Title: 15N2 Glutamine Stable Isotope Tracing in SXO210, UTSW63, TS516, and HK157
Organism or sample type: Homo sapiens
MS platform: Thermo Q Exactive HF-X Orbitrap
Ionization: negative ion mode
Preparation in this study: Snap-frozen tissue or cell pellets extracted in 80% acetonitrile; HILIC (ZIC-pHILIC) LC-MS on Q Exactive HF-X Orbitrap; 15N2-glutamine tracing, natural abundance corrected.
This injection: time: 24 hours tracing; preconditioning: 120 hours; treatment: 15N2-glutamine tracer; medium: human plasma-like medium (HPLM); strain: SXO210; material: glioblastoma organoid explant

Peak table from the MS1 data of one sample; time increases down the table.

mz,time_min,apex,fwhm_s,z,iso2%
144.067,4.96,5.4e4,22,-,-
251.079,4.96,4.7e4,7,-,-
225.208,4.98,9.7e4,13,-,-
341.040,4.98,9.6e4,12,-,-
82.030,4.98,6.9e4,21,-,-
243.132,4.98,5.8e4,10,-,-
255.238,5.02,9.2e4,30,-,-
119.059,5.02,8.3e4,24,-,-
417.057,5.02,6.2e4,6,-,-
401.083,5.04,9.6e4,7,-,-
106.041,5.06,4.9e5,6,-,-
83.025,5.06,3.7e5,8,-,-
325.166,5.06,6.8e4,30,-,-
192.990,5.07,4.2e5,14,-,-
200.002,5.07,2.4e5,11,-,-
375.055,5.07,2.3e5,10,1,-
239.016,5.07,1.7e5,16,-,-
379.101,5.07,1.6e5,7,-,-
331.008,5.07,1.5e5,9,-,-
194.987,5.07,1.2e5,13,-,-
276.932,5.07,8.6e4,32,-,-
235.983,5.07,8.2e4,10,-,-
115.015,5.07,7.7e4,18,-,-
397.037,5.07,7.7e4,10,-,-
133.016,5.07,7.2e4,9,-,-
101.042,5.07,6.7e4,46,-,-
316.983,5.07,5.8e4,9,-,-
403.198,5.07,5.7e4,15,-,-
379.909,5.07,5.0e4,13,-,-
166.015,5.07,4.8e4,82,-,-
171.008,5.09,5.1e5,10,1,31
315.034,5.09,1.8e5,9,-,-
254.990,5.09,1.4e5,16,-,-
134.024,5.09,1.4e5,13,-,-
391.029,5.09,1.3e5,11,-,-
219.014,5.09,1.2e5,14,-,-
473.054,5.09,1.0e5,6,-,-
351.011,5.09,1.0e5,8,-,-
124.004,5.09,7.5e4,8,-,-
366.985,5.09,6.2e4,8,-,-
119.032,5.09,6.0e4,52,-,-
184.062,5.09,5.2e4,36,-,-
93.010,5.09,4.7e4,47,-,-
136.028,5.11,8.6e5,10,-,-
172.987,5.11,6.5e5,13,1,-
346.119,5.11,3.0e5,10,-,-
352.990,5.11,2.6e5,10,-,-
451.073,5.11,1.3e5,8,-,-
294.049,5.11,1.3e5,8,-,-
337.016,5.11,1.2e5,11,-,-
208.964,5.11,1.0e5,11,-,-
212.980,5.11,1.0e5,17,-,-
416.942,5.11,8.4e4,10,-,-
197.006,5.11,8.3e4,15,-,-
489.029,5.11,5.6e4,8,-,-
227.093,5.11,5.4e4,42,-,-
504.140,5.11,4.8e4,6,-,-
388.967,5.11,4.7e4,8,-,-
220.009,5.13,4.4e5,14,-,-
217.034,5.13,4.3e5,15,1,-
587.308,5.13,1.9e5,10,1,-
225.209,5.13,1.7e5,17,-,-
467.047,5.13,1.0e5,9,-,-
271.070,5.13,1.0e5,9,-,-
153.031,5.13,7.7e4,45,-,-
302.928,5.13,7.2e4,15,-,-
423.195,5.13,6.8e4,28,-,-
151.040,5.13,6.1e4,5,-,-
135.060,5.15,8.2e5,6,1,-
191.083,5.15,4.4e5,10,1,-
232.925,5.15,2.5e5,6,-,-
368.964,5.15,1.4e5,11,-,-
234.988,5.15,1.1e5,13,-,-
294.983,5.15,9.1e4,18,-,-
299.038,5.15,8.9e4,15,-,-
413.011,5.15,7.0e4,11,-,-
101.080,5.15,6.8e4,114,-,-
97.041,5.15,6.4e4,35,-,-
156.991,5.17,9.8e5,49,-,-
121.032,5.17,4.4e5,5,-,-
103.040,5.17,2.2e5,13,-,-
165.059,5.17,1.3e5,12,-,-
324.075,5.17,6.2e4,16,-,-
213.150,5.17,5.8e4,28,-,-
278.952,5.17,5.7e4,7,-,-
139.015,5.17,4.8e4,8,-,-
233.008,5.19,1.0e5,14,-,-
79.958,5.19,9.6e4,38,-,-
217.120,5.19,9.4e4,20,-,-
321.020,5.19,5.0e4,15,-,-
97.030,5.21,6.9e4,7,-,-
279.009,5.21,6.5e4,11,-,-
119.036,5.23,1.6e5,10,-,-
336.899,5.23,6.9e4,31,-,-
336.994,5.23,6.6e4,15,-,-
315.012,5.23,5.4e4,15,-,-
208.935,5.23,5.2e4,63,-,-
124.052,5.23,4.8e4,8,-,-
106.041,5.25,5.3e5,5,-,-
232.925,5.25,5.3e5,6,-,-
